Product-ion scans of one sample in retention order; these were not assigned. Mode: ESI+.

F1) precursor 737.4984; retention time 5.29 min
140.9595 (18), 241.0278 (13), 316.9449 (14), 329.2515 (16), 348.2141 (18), 393.2381 (13), 402.9556 (16), 437.1881 (19), 480.2079 (13), 495.7279 (14), 538.7999 (14), 541.0105 (14), 562.9975 (16), 571.7350 (14), 586.1401 (12), 588.0161 (13), 603.3959 (14), 652.3474 (17), 653.8224 (14), 698.4549 (13), 726.8000 (12), 737.5013 (100)

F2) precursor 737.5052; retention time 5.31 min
123.1188 (6), 154.0980 (5), 324.1429 (4), 325.2907 (6), 400.4662 (5), 423.1965 (5), 439.0989 (6), 456.6844 (7), 487.3084 (5), 489.3625 (4), 527.0693 (6), 559.6445 (5), 564.2685 (4), 566.8197 (6), 590.0255 (5), 661.6066 (5), 668.8860 (6), 693.2255 (5), 699.8389 (4), 733.6736 (8), 734.7576 (4), 737.4980 (100)

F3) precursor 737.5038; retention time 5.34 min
217.9567 (5), 242.9412 (4), 264.9190 (4), 288.2166 (4), 288.9334 (5), 308.8368 (5), 437.1866 (6), 468.0428 (4), 473.1854 (5), 485.3289 (4), 497.9638 (5), 514.1674 (4), 548.8626 (6), 564.7698 (4), 569.0919 (4), 580.4294 (4), 603.7430 (4), 605.5441 (6), 662.3748 (6), 673.6045 (4), 735.4863 (4), 737.5021 (100)

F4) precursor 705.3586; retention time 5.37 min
235.2473 (9), 254.9174 (9), 257.0255 (11), 291.1614 (19), 291.2113 (9), 292.1393 (10), 317.0440 (11), 326.3613 (9), 396.8974 (9), 404.9436 (9), 435.9556 (11), 437.1899 (100), 438.1903 (44), 439.2073 (22), 488.8562 (11), 489.4725 (9), 502.8971 (12), 514.9438 (10), 537.1331 (9), 617.4053 (10), 632.7618 (11), 684.4181 (11)

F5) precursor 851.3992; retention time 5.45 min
46.9152 (27), 132.9891 (29), 172.9949 (21), 199.1685 (27), 212.9117 (40), 226.9423 (26), 233.1519 (27), 272.0056 (21), 304.8172 (22), 312.1654 (20), 319.9250 (19), 434.7558 (19), 437.1879 (100), 438.1909 (24), 537.4105 (26), 538.4076 (20), 605.7552 (21), 669.0977 (28), 696.6995 (20), 718.7632 (24), 807.9814 (82), 808.9813 (23)

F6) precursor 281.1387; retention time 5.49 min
103.0624 (15), 105.0676 (23), 133.0632 (100), 134.0676 (13), 135.0720 (13), 140.9122 (17), 154.9020 (15), 161.1342 (15), 171.0942 (14), 181.0795 (16), 185.0489 (17), 196.1072 (13), 198.1232 (15), 208.1062 (15), 209.1037 (16), 210.0748 (13), 226.0883 (13), 227.0890 (13), 234.1892 (18), 235.1283 (13), 250.9133 (17), 252.1444 (13)

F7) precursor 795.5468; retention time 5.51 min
112.1404 (16), 133.0624 (27), 133.1014 (17), 154.0362 (25), 290.9634 (22), 301.8807 (19), 361.2250 (15), 378.9597 (14), 438.1919 (20), 479.8240 (17), 481.3032 (18), 526.7905 (20), 548.7413 (19), 553.3481 (15), 563.7659 (21), 622.8078 (17), 639.1514 (21), 672.9123 (15), 724.4728 (16), 741.4086 (15), 789.2747 (23), 795.5470 (100)

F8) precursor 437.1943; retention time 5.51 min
105.0661 (39), 120.0899 (34), 123.0791 (28), 133.0686 (100), 154.9912 (38), 156.9724 (41), 207.0080 (41), 221.0559 (23), 239.1742 (43), 270.1571 (36), 297.1032 (30), 306.1145 (31), 315.0095 (30), 317.1468 (33), 334.8622 (21), 335.3176 (32), 338.1226 (32), 341.3730 (37), 365.2155 (38), 370.8169 (29), 397.2345 (27), 407.1696 (23)

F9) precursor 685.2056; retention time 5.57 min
219.1071 (18), 255.1209 (17), 261.3031 (13), 268.3217 (13), 284.8744 (18), 298.0323 (15), 321.1684 (14), 323.0903 (15), 339.7093 (17), 349.2287 (13), 353.1478 (16), 354.0980 (100), 354.1512 (14), 355.0970 (25), 355.9785 (13), 356.0971 (65), 357.0974 (14), 364.8315 (13), 392.7922 (14), 446.2053 (15), 565.9104 (14), 599.0475 (14)

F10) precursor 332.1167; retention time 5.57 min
98.9964 (50), 105.0274 (31), 116.9675 (27), 122.0566 (32), 123.0455 (54), 126.9625 (27), 141.0234 (33), 150.0848 (34), 151.1131 (31), 154.0141 (100), 155.9865 (34), 156.0118 (52), 166.0269 (28), 168.0488 (26), 170.0545 (26), 185.0793 (41), 196.0738 (27), 213.0758 (29), 219.0423 (27), 235.0223 (31), 276.0503 (63), 305.1438 (31)

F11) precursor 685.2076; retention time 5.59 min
176.8009 (38), 177.9965 (45), 242.0733 (65), 278.8694 (44), 317.2105 (46), 324.2038 (38), 330.9691 (41), 335.8900 (34), 347.1710 (39), 354.0921 (100), 355.1151 (58), 365.8205 (40), 418.0449 (38), 440.8272 (39), 451.1039 (43), 492.7497 (38), 500.1424 (35), 511.4268 (48), 513.7205 (39), 543.7869 (41), 559.2207 (51), 594.9816 (42)

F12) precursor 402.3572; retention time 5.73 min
115.0894 (39), 119.0800 (41), 121.0998 (50), 123.1188 (65), 123.9639 (37), 173.1257 (42), 178.0709 (38), 207.8651 (36), 236.0907 (42), 271.8676 (55), 271.9332 (39), 275.0107 (37), 283.2613 (100), 284.2600 (46), 285.0222 (40), 285.2587 (41), 298.1541 (37), 299.1447 (45), 329.1901 (45), 343.2106 (39), 359.1286 (61), 373.2317 (43)

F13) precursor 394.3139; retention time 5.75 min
80.0696 (49), 91.0554 (56), 124.0859 (50), 128.0638 (47), 131.8849 (41), 149.0138 (40), 149.0406 (48), 150.0458 (57), 165.0666 (40), 186.2367 (45), 208.1084 (77), 209.1211 (40), 225.8819 (46), 243.8666 (38), 248.1434 (41), 253.0365 (39), 315.7554 (41), 361.2629 (47), 376.2138 (44), 376.2969 (87), 377.3072 (100), 378.3324 (39)

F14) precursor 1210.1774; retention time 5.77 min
165.9320 (33), 216.9060 (26), 220.0834 (27), 233.0940 (42), 289.1512 (100), 391.1923 (34), 513.3373 (26), 532.6956 (29), 626.8130 (28), 639.6951 (34), 645.9627 (25), 651.0922 (30), 659.2078 (35), 690.3096 (32), 696.8146 (25), 805.3088 (35), 822.6281 (25), 944.4298 (40), 945.4639 (34), 952.7054 (31), 1016.5325 (28), 1100.2015 (44)

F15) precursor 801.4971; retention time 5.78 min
201.1113 (26), 257.1404 (27), 324.8421 (23), 326.9764 (18), 331.1683 (17), 338.0604 (17), 368.8265 (20), 429.9794 (16), 460.8366 (31), 500.3205 (29), 502.8971 (19), 512.9449 (18), 552.7724 (20), 557.6968 (20), 577.9337 (18), 580.8897 (21), 603.0731 (20), 625.7319 (16), 654.7844 (18), 727.4546 (26), 761.9976 (16), 801.4968 (100)

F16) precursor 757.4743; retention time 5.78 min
210.9267 (12), 213.1526 (23), 290.1526 (15), 331.1828 (12), 340.3294 (10), 340.8621 (16), 376.2408 (13), 465.8149 (11), 485.3639 (11), 547.8325 (10), 604.1392 (15), 627.0321 (19), 631.1107 (16), 636.8287 (13), 638.6935 (9), 676.6142 (10), 678.2512 (12), 685.4390 (15), 738.9935 (12), 749.3259 (15), 754.3523 (15), 757.4695 (100)

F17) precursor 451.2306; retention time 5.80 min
120.0616 (19), 134.0976 (19), 192.0727 (19), 194.1111 (21), 198.9353 (18), 213.1148 (26), 222.1818 (16), 246.9127 (19), 266.1515 (16), 267.9762 (20), 283.1200 (23), 292.9462 (24), 326.2319 (16), 333.3960 (18), 342.2341 (17), 350.7777 (20), 363.1454 (20), 398.8825 (17), 421.3069 (20), 435.3159 (20), 449.1995 (21), 451.2284 (100)

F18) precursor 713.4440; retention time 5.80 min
156.0760 (12), 158.9612 (11), 171.1020 (11), 239.0665 (13), 251.1025 (12), 270.9822 (11), 335.0808 (11), 336.7954 (10), 375.2011 (12), 382.1825 (11), 407.1977 (11), 426.7004 (9), 449.1236 (9), 453.4872 (15), 527.2292 (9), 542.8823 (12), 543.8102 (10), 569.8280 (14), 601.3246 (9), 645.4214 (14), 710.2343 (9), 713.4389 (100)

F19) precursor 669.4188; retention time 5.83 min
133.0716 (10), 135.0004 (10), 155.0632 (10), 171.0630 (28), 231.0474 (10), 266.1061 (12), 283.1369 (12), 307.0835 (10), 307.1149 (10), 343.2180 (10), 370.0432 (10), 384.8878 (12), 394.7869 (10), 407.1813 (22), 411.9066 (14), 456.5314 (10), 462.0553 (13), 480.4784 (12), 537.3271 (13), 597.3438 (11), 617.8162 (10), 669.4169 (100)

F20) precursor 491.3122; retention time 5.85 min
77.8957 (11), 150.9174 (13), 199.1516 (12), 209.1441 (13), 214.1389 (11), 233.8361 (14), 235.1623 (15), 256.7672 (14), 257.1504 (100), 258.1577 (26), 270.8741 (16), 272.0974 (12), 274.0643 (11), 275.1652 (18), 281.1376 (14), 291.9421 (11), 322.8865 (12), 329.8766 (13), 338.2508 (17), 403.1594 (13), 448.3268 (15), 488.3153 (12)

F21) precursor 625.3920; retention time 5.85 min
117.0881 (16), 133.1015 (16), 179.2202 (15), 199.0941 (12), 227.1191 (19), 286.1524 (16), 295.2092 (16), 349.2622 (12), 376.7777 (12), 392.9461 (13), 401.8616 (19), 407.9332 (15), 409.1723 (15), 424.3234 (16), 438.0153 (14), 446.2263 (18), 467.4532 (13), 498.4793 (13), 513.1886 (17), 514.7228 (13), 622.4326 (15), 625.3995 (100)

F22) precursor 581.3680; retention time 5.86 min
122.0808 (8), 133.0670 (8), 155.0658 (8), 171.0968 (7), 227.1371 (10), 229.0941 (6), 238.8789 (6), 263.1209 (7), 264.0742 (8), 278.2218 (7), 299.1964 (6), 323.1941 (9), 343.6533 (7), 351.9418 (7), 369.1249 (8), 407.1898 (7), 469.2408 (7), 525.2889 (7), 531.2864 (7), 542.2659 (9), 553.5497 (7), 581.3632 (100)

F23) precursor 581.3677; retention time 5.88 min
113.0528 (35), 193.0117 (23), 194.0196 (23), 211.0944 (25), 244.1308 (24), 275.0866 (29), 286.8530 (24), 293.2017 (30), 294.0612 (27), 299.1965 (23), 300.1989 (23), 317.0475 (22), 331.1828 (29), 336.8647 (26), 337.0840 (26), 339.8706 (27), 343.1221 (30), 357.1473 (25), 361.0775 (29), 370.8859 (29), 526.7906 (30), 581.3658 (100)

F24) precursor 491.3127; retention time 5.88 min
133.0647 (52), 151.0030 (67), 155.0681 (86), 206.9278 (75), 210.0748 (62), 214.1068 (71), 218.9097 (87), 220.9316 (59), 243.1149 (100), 262.1080 (67), 279.1288 (67), 289.1465 (57), 311.1356 (59), 327.0952 (56), 340.1202 (54), 349.8873 (56), 352.3675 (70), 355.0627 (57), 380.8840 (83), 381.2026 (63), 439.7164 (60), 474.3333 (57)

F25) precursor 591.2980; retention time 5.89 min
54.9534 (9), 77.9290 (10), 119.0887 (9), 130.9289 (7), 182.9753 (7), 202.1004 (7), 252.2012 (7), 304.1223 (8), 305.1734 (12), 307.0763 (8), 307.1445 (100), 307.2333 (9), 307.7638 (8), 308.1405 (34), 309.1595 (8), 309.1901 (9), 311.0653 (7), 325.1470 (9), 362.2546 (8), 422.0303 (9), 495.0720 (8), 511.2558 (8)

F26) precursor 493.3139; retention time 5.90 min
155.0656 (12), 212.0092 (11), 221.1742 (13), 226.9540 (11), 228.1610 (10), 243.1085 (12), 259.1230 (12), 271.9364 (11), 293.1539 (10), 316.8632 (15), 317.2035 (14), 318.2145 (13), 323.9279 (11), 334.2105 (12), 341.0458 (12), 341.2553 (12), 345.0714 (12), 365.1356 (10), 368.0204 (10), 390.7632 (16), 392.8552 (13), 493.3124 (100)

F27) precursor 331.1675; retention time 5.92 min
79.9254 (21), 82.8758 (22), 109.0635 (24), 110.0572 (35), 114.9143 (23), 119.0898 (22), 121.0631 (50), 121.0949 (23), 127.0115 (25), 149.0977 (100), 151.1376 (24), 155.0755 (29), 175.1165 (23), 177.9089 (30), 187.0151 (42), 190.1275 (21), 195.0968 (26), 204.1087 (27), 219.0411 (95), 220.0479 (36), 229.1724 (24), 243.0769 (23)

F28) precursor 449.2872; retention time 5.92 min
96.0839 (21), 97.9897 (14), 143.9289 (15), 150.0897 (14), 171.0994 (21), 186.1009 (18), 207.1913 (19), 218.1359 (24), 234.1436 (15), 252.0686 (16), 298.8831 (14), 299.0999 (16), 310.2761 (14), 313.9083 (16), 325.2476 (14), 341.2407 (17), 424.3725 (22), 432.2483 (16), 442.7978 (17), 446.2725 (17), 446.7646 (14), 449.2886 (100)

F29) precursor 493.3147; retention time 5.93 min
86.0752 (22), 135.0050 (34), 137.0268 (28), 142.0202 (20), 159.0943 (20), 175.1428 (19), 184.8946 (25), 193.0947 (18), 204.0405 (18), 215.0952 (21), 220.9376 (17), 220.9908 (18), 240.9011 (17), 259.1231 (15), 270.1441 (20), 277.8533 (26), 296.9421 (23), 308.2844 (22), 327.8336 (19), 385.1611 (17), 470.1725 (16), 493.3116 (100)

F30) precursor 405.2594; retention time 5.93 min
103.9816 (13), 116.9502 (12), 133.0697 (33), 134.0723 (14), 155.0904 (15), 180.9831 (16), 184.1322 (23), 190.1275 (17), 220.8902 (12), 245.1364 (11), 246.1846 (14), 254.1553 (12), 278.2184 (14), 280.1040 (12), 317.2354 (13), 320.8189 (19), 323.9531 (23), 325.2153 (14), 366.1595 (12), 373.3355 (14), 382.4394 (16), 405.2585 (100)

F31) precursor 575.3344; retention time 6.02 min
127.9669 (16), 159.1118 (17), 177.1133 (20), 221.1091 (19), 247.1692 (15), 254.9079 (16), 257.9933 (18), 261.0908 (17), 275.1526 (19), 299.1570 (100), 299.2139 (15), 300.1641 (20), 301.1895 (20), 317.1765 (17), 323.0223 (23), 348.2251 (17), 368.9871 (17), 416.8290 (16), 457.1524 (18), 466.3134 (22), 523.3062 (17), 573.3398 (18)

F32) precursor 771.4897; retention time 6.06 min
164.9643 (10), 170.0934 (14), 171.0682 (11), 185.0788 (10), 202.0807 (14), 219.1750 (13), 220.1718 (12), 243.1244 (11), 295.1990 (13), 303.8935 (10), 306.0241 (11), 323.9067 (12), 377.8449 (10), 424.2128 (12), 431.1815 (12), 508.7661 (9), 523.6390 (11), 618.7616 (9), 686.3569 (10), 686.4039 (12), 764.6321 (11), 771.4869 (100)

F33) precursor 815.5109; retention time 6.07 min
113.8925 (24), 175.0402 (20), 261.1295 (20), 271.0642 (25), 295.0520 (21), 310.2131 (17), 314.8507 (21), 347.8466 (25), 372.8666 (20), 403.8592 (22), 482.3739 (23), 483.7869 (19), 485.1669 (18), 493.2318 (22), 533.8679 (20), 551.2997 (19), 566.6968 (21), 617.1882 (23), 631.9714 (19), 673.0005 (19), 727.4121 (17), 815.5101 (100)

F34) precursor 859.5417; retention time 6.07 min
89.0590 (37), 158.9663 (30), 262.1179 (24), 277.9231 (25), 315.1969 (24), 344.0705 (19), 371.1545 (20), 407.8850 (29), 423.2377 (19), 463.1685 (20), 464.7934 (20), 467.6944 (26), 487.0891 (20), 541.6127 (20), 588.2191 (20), 591.8112 (24), 616.7590 (28), 647.0004 (23), 693.8758 (27), 696.0270 (22), 700.7505 (23), 859.5361 (100)

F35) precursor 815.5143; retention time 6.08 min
102.0041 (15), 203.0807 (15), 243.1212 (12), 246.1034 (9), 303.1514 (17), 336.9088 (11), 374.2361 (10), 391.2002 (13), 419.2220 (14), 425.7267 (12), 431.2145 (11), 431.2972 (13), 519.7429 (13), 552.4030 (10), 553.7604 (10), 576.7861 (11), 646.7927 (14), 660.1127 (11), 662.8309 (10), 689.3740 (10), 730.4105 (10), 815.5143 (100)

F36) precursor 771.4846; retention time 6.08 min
169.0747 (10), 184.1646 (11), 186.0765 (8), 219.1749 (10), 262.0953 (8), 276.1077 (8), 289.2042 (9), 303.1444 (11), 331.1685 (9), 348.1287 (8), 349.1767 (9), 354.1296 (10), 375.2070 (11), 466.8166 (9), 548.1403 (8), 564.0370 (11), 589.3297 (11), 632.9573 (10), 646.3271 (8), 687.3635 (8), 769.4940 (14), 771.4850 (100)

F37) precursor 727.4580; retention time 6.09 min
156.0760 (12), 158.0767 (8), 178.8926 (9), 202.0778 (12), 218.0713 (8), 243.1208 (11), 294.1159 (8), 301.1516 (8), 301.9500 (10), 311.2902 (9), 356.8842 (8), 372.1751 (11), 375.1877 (10), 391.1845 (10), 429.8640 (8), 436.3382 (8), 575.3625 (8), 590.0644 (8), 612.5192 (10), 642.3560 (9), 703.3134 (8), 727.4548 (100)

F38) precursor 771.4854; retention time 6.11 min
108.0783 (7), 111.0429 (7), 156.9400 (9), 182.8999 (10), 186.8211 (8), 220.1749 (9), 227.1310 (8), 250.3083 (9), 259.1166 (12), 271.1538 (9), 278.9525 (8), 321.1398 (8), 339.8192 (8), 379.1302 (13), 477.1682 (8), 497.7594 (9), 506.7813 (7), 507.3879 (7), 573.2491 (7), 685.3837 (9), 700.7605 (8), 771.4853 (100)

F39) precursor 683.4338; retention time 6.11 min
129.9854 (10), 157.0797 (8), 199.0828 (13), 201.9533 (9), 213.0886 (9), 227.1190 (8), 243.1118 (8), 257.1371 (8), 271.1624 (8), 287.1497 (9), 335.1427 (9), 337.0145 (8), 374.2936 (7), 386.2946 (7), 489.5033 (8), 506.7922 (8), 522.0866 (7), 577.5078 (7), 597.3350 (8), 598.3327 (8), 601.7687 (7), 683.4340 (100)

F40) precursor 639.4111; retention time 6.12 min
123.1188 (23), 170.0985 (26), 171.0655 (24), 175.9497 (22), 185.0786 (23), 200.0964 (28), 209.1066 (21), 214.1213 (21), 242.8636 (23), 259.1166 (21), 317.7674 (25), 319.9140 (27), 331.2299 (18), 335.1208 (29), 344.8497 (18), 349.9841 (19), 375.1875 (26), 420.2249 (23), 457.3268 (19), 525.1381 (23), 529.0543 (30), 639.4048 (100)

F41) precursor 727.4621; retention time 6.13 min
141.0517 (6), 156.0909 (5), 158.0791 (5), 170.0907 (6), 184.1079 (5), 186.0819 (5), 227.0741 (5), 233.0909 (5), 271.1526 (5), 320.1313 (5), 347.1526 (5), 419.1950 (6), 452.2970 (6), 464.2355 (5), 464.7717 (5), 499.2304 (5), 641.3495 (8), 669.3701 (5), 681.3806 (5), 724.4730 (5), 725.9577 (5), 727.4566 (100)

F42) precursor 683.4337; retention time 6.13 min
111.0513 (3), 126.0625 (3), 142.0629 (3), 155.0681 (4), 168.9789 (3), 171.0645 (3), 262.1049 (3), 264.9547 (3), 289.2176 (3), 331.1609 (3), 364.1703 (3), 371.8329 (3), 419.2294 (7), 477.7598 (3), 487.4798 (3), 578.3740 (3), 597.3354 (7), 598.3276 (8), 611.3496 (3), 623.8813 (3), 680.4693 (3), 683.4324 (100)

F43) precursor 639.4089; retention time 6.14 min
81.0056 (7), 111.0482 (10), 155.0656 (13), 171.0656 (17), 186.0879 (9), 188.0938 (7), 200.0964 (7), 215.0952 (14), 215.1507 (7), 217.0731 (7), 225.0063 (9), 271.1460 (7), 279.2352 (7), 287.1567 (8), 289.1195 (7), 301.1371 (12), 360.3253 (7), 361.1870 (11), 363.3010 (7), 386.9953 (9), 553.2997 (11), 639.4081 (100)

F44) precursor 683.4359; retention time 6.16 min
96.8777 (4), 126.0647 (5), 133.0654 (5), 156.9500 (5), 171.0655 (7), 199.0883 (5), 210.9787 (4), 218.0771 (4), 243.1180 (4), 261.1133 (4), 291.1638 (4), 295.9174 (5), 301.1437 (7), 303.1374 (7), 331.1538 (4), 347.1785 (4), 405.1599 (11), 406.1618 (7), 464.2526 (4), 597.3125 (6), 658.6201 (4), 683.4310 (100)

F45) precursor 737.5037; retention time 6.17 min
96.9169 (7), 107.9625 (8), 132.9866 (7), 185.0841 (7), 288.9265 (7), 348.1136 (7), 348.8196 (10), 361.2477 (9), 376.8239 (9), 401.9971 (7), 427.0870 (7), 444.7054 (7), 447.7537 (7), 461.2127 (8), 484.9912 (11), 518.7584 (10), 548.3171 (7), 574.7227 (7), 653.4915 (8), 655.3754 (8), 675.6619 (7), 737.5017 (100)

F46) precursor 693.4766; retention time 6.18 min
138.0585 (6), 142.9776 (5), 161.0382 (5), 185.1084 (6), 243.9535 (5), 262.0370 (5), 324.8850 (5), 344.1366 (6), 396.9131 (5), 413.7787 (6), 414.2768 (11), 416.1546 (6), 419.1701 (12), 419.1943 (5), 566.4547 (5), 571.4634 (5), 573.3539 (6), 593.7150 (5), 617.3755 (6), 656.3641 (10), 683.6578 (5), 693.4788 (100)

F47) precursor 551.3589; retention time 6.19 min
115.9591 (7), 132.9476 (7), 142.0586 (7), 171.0610 (6), 186.0907 (7), 219.7792 (6), 244.1276 (7), 246.1032 (7), 248.9717 (6), 261.1325 (6), 287.1480 (14), 321.9249 (6), 425.2068 (6), 438.4983 (8), 464.1023 (5), 465.2385 (19), 479.2725 (6), 505.2967 (7), 509.4302 (6), 532.9480 (6), 543.8332 (6), 551.3514 (100)

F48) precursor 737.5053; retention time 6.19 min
238.0703 (21), 246.9064 (19), 269.1275 (23), 291.1909 (24), 301.1237 (19), 302.1504 (18), 328.9877 (22), 402.2165 (21), 421.1148 (19), 446.8401 (21), 453.9830 (20), 458.9371 (23), 461.3536 (23), 466.0854 (31), 466.3175 (19), 474.7754 (20), 491.2353 (19), 501.2245 (22), 520.9728 (29), 526.3199 (18), 595.1757 (19), 737.4974 (100)

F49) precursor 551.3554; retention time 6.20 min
111.0391 (9), 115.9578 (4), 123.0326 (5), 127.0349 (6), 142.0533 (8), 156.0722 (8), 156.9873 (5), 199.0930 (6), 202.1027 (4), 215.0885 (4), 218.0799 (4), 234.0003 (4), 269.8757 (4), 271.1552 (5), 287.1485 (6), 302.1306 (4), 392.8787 (5), 425.2034 (5), 465.2399 (12), 466.2484 (6), 507.8724 (5), 551.3533 (100)

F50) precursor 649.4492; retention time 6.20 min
160.1050 (3), 186.8646 (3), 226.1570 (4), 259.8667 (3), 262.1305 (3), 275.0138 (3), 306.1944 (4), 310.1041 (4), 325.8256 (3), 338.9904 (3), 371.1617 (3), 375.1835 (3), 447.7450 (3), 463.5150 (3), 481.2623 (5), 482.2466 (4), 491.7294 (4), 494.3812 (3), 611.3566 (4), 617.9096 (4), 646.0634 (4), 649.4470 (100)

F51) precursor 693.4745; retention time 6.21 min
147.9950 (20), 216.9117 (19), 222.9864 (22), 261.0392 (21), 301.1386 (25), 313.0412 (25), 337.8077 (28), 360.2381 (19), 409.8118 (20), 409.9655 (23), 460.0719 (20), 464.3252 (22), 466.4420 (21), 483.8739 (20), 499.2657 (19), 532.4747 (19), 561.3264 (21), 568.3842 (19), 605.4604 (19), 607.8282 (26), 651.9656 (22), 693.4699 (100)

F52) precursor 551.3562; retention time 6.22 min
111.0396 (8), 112.0498 (4), 117.9650 (4), 126.0535 (3), 127.0335 (6), 139.0696 (5), 141.0706 (3), 155.0679 (5), 156.0760 (4), 171.0579 (9), 177.0126 (4), 186.0773 (4), 188.0651 (7), 199.0918 (11), 259.1155 (4), 263.8735 (3), 287.1373 (7), 319.9282 (4), 425.2052 (4), 465.2421 (7), 466.2462 (5), 551.3533 (100)

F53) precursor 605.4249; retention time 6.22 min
103.0379 (3), 110.1010 (3), 166.8485 (4), 189.1790 (4), 206.9981 (3), 221.0943 (4), 233.0483 (3), 269.9117 (3), 271.9429 (3), 354.2305 (3), 354.8601 (3), 356.9215 (3), 373.7700 (3), 384.8446 (3), 406.2623 (4), 473.3454 (3), 485.4252 (4), 523.4108 (3), 543.2161 (3), 544.6086 (4), 603.4040 (4), 605.4203 (100)

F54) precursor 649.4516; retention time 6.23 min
214.0252 (52), 235.0885 (45), 253.1313 (32), 271.1394 (40), 271.8051 (33), 319.1653 (100), 319.2379 (37), 321.1433 (34), 340.9134 (43), 366.8681 (40), 420.2902 (37), 422.2797 (35), 423.7821 (36), 438.7651 (39), 454.0467 (33), 479.0612 (32), 485.0876 (50), 517.1140 (35), 534.0836 (32), 561.3596 (33), 564.3628 (35), 647.4062 (34)

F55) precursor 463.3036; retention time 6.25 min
110.8584 (7), 111.0387 (11), 116.8513 (5), 127.0298 (5), 142.0629 (6), 171.0656 (6), 186.0802 (5), 197.9877 (5), 199.0926 (14), 203.8160 (5), 276.0647 (6), 281.9358 (7), 300.0612 (6), 301.1378 (6), 316.1977 (6), 333.1854 (6), 338.1703 (5), 377.2054 (10), 380.7676 (6), 407.0051 (9), 434.4942 (6), 463.3007 (100)

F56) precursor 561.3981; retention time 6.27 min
172.1165 (4), 182.0506 (5), 198.9075 (5), 202.8001 (5), 203.1830 (5), 220.9380 (4), 222.9007 (4), 261.0396 (5), 266.3304 (4), 273.7680 (4), 309.9014 (4), 331.2988 (6), 337.1758 (4), 343.8640 (4), 372.7669 (4), 383.0979 (4), 393.2188 (7), 400.0804 (4), 458.5541 (4), 523.4116 (5), 545.5528 (5), 561.3942 (100)

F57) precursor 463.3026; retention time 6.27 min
127.0366 (10), 128.9597 (10), 132.0817 (11), 133.0649 (9), 145.0200 (8), 156.9452 (8), 166.9979 (8), 175.9579 (9), 180.9833 (10), 205.8872 (9), 229.1335 (7), 305.1023 (8), 337.1502 (11), 341.3735 (8), 365.1133 (8), 367.9560 (8), 377.2058 (15), 378.2476 (8), 389.1326 (7), 391.4250 (11), 399.9809 (8), 463.3008 (100)

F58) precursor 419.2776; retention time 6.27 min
112.0415 (9), 130.0219 (12), 155.0633 (9), 162.0275 (10), 185.0031 (13), 203.1518 (9), 208.9946 (9), 254.7620 (9), 268.1623 (11), 290.7296 (9), 293.1407 (9), 294.1264 (9), 303.8590 (10), 305.2171 (10), 307.1570 (8), 339.2219 (8), 349.1547 (8), 350.1670 (12), 365.0106 (11), 374.2672 (9), 400.2158 (12), 419.2753 (100)

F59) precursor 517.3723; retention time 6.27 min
145.0631 (4), 149.1257 (4), 154.1007 (4), 159.0693 (4), 198.0018 (3), 211.7777 (4), 230.0473 (4), 233.8424 (4), 235.8708 (3), 239.0760 (3), 260.9110 (3), 263.8643 (4), 284.9183 (4), 288.8863 (3), 290.8586 (4), 315.2077 (4), 364.6608 (4), 370.2733 (3), 384.9975 (4), 456.0004 (3), 496.9300 (4), 517.3687 (100)

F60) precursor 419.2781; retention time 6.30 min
92.0611 (21), 112.0457 (13), 128.0413 (16), 152.0444 (16), 167.0364 (18), 167.0956 (11), 170.0934 (12), 171.0596 (26), 173.0839 (17), 212.1340 (17), 224.1384 (11), 251.1468 (12), 251.8318 (11), 293.1401 (17), 297.2888 (11), 320.1920 (13), 321.2145 (14), 365.1283 (11), 379.1305 (15), 394.2454 (13), 410.3771 (14), 419.2723 (100)

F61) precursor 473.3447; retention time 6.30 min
130.1603 (5), 137.1271 (6), 177.0923 (7), 184.1458 (8), 185.1221 (6), 191.1361 (7), 191.8688 (7), 194.1112 (6), 216.0890 (6), 251.0964 (6), 270.2064 (8), 273.1360 (5), 288.8219 (7), 300.1957 (5), 308.8895 (5), 337.1683 (6), 350.2488 (5), 369.2206 (5), 391.0232 (6), 391.1295 (7), 405.1741 (7), 473.3421 (100)

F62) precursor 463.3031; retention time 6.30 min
156.0910 (32), 188.0666 (37), 199.0253 (40), 201.1679 (23), 211.1235 (24), 211.1524 (30), 214.9290 (40), 215.0873 (29), 246.1566 (29), 253.0746 (29), 269.0103 (30), 277.1870 (25), 289.0892 (27), 289.2043 (23), 296.3492 (40), 310.7643 (25), 327.1494 (23), 333.0256 (40), 337.1537 (36), 366.3349 (26), 422.3169 (29), 463.2999 (100)

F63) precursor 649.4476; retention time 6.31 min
133.0855 (9), 187.9465 (9), 208.1207 (8), 244.1341 (9), 298.2230 (9), 310.1430 (9), 323.2766 (9), 327.9203 (12), 337.8960 (8), 351.8300 (10), 354.9055 (9), 375.2495 (8), 376.7895 (8), 397.2903 (11), 423.3237 (9), 435.3494 (8), 438.2613 (8), 485.8248 (10), 491.2535 (9), 492.0081 (13), 647.4092 (10), 649.4465 (100)

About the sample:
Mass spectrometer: maXis
Preparation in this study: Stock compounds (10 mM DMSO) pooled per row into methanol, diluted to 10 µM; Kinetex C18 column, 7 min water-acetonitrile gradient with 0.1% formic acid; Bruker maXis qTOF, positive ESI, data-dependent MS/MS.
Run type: standard
Dose: 10 µM
Extract: methanol
Title: NIH Pharmacologically Active Library
